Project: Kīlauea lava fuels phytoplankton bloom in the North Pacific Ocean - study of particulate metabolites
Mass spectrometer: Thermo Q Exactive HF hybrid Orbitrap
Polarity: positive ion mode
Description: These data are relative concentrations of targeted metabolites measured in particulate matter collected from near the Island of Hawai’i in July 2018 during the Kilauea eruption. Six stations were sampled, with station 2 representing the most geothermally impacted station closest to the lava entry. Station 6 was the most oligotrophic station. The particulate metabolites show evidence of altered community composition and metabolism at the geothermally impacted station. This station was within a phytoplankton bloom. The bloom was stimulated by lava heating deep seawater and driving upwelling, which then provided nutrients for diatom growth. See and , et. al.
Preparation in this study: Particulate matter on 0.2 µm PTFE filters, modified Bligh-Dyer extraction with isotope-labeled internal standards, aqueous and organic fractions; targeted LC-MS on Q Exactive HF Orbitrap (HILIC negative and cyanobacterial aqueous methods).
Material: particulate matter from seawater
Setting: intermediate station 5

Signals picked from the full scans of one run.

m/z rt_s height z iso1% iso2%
156.991 483 2.6e5 - - -
261.128 483 1.0e5 - - -
102.043 483 4.5e4 - - -
111.021 484 6.8e5 - - -
215.164 484 6.1e4 - - -
193.102 484 4.2e4 - - -
209.077 485 7.7e4 - - -
102.026 485 5.3e4 - - -
111.021 486 6.6e5 - - -
104.031 486 5.9e5 - - -
190.541 486 4.3e4 - - -
102.533 486 3.8e5 - - -
113.518 486 4.2e4 - - -
222.605 487 5.7e4 - - -
183.136 487 4.4e4 - - -
274.090 488 8.6e4 - - -
102.092 488 8.1e4 - - -
380.095 488 7.6e4 - - -
181.072 488 4.5e4 - - -
147.008 488 3.9e4 - - -
208.575 488 6.4e5 2 24 -
180.073 488 2.6e5 - - -
172.152 488 7.2e4 - - -
222.603 488 6.8e4 - - -
228.232 488 4.8e4 - - -
95.050 488 4.1e5 - - -
278.027 488 2.8e5 1 11 -
370.066 488 1.4e5 - - -
180.544 488 3.6e4 - - -
267.195 488 3.4e4 - - -
111.021 489 8.6e5 - - -
196.048 489 4.3e5 - - -
319.054 489 2.6e5 1 16 -
167.548 489 1.3e5 - - -
189.060 489 1.2e5 - - -
216.096 489 1.1e5 - - -
209.573 489 4.2e4 - - -
156.991 489 2.6e5 - - -
272.222 489 3.4e4 - - -
132.035 489 6.1e4 - - -
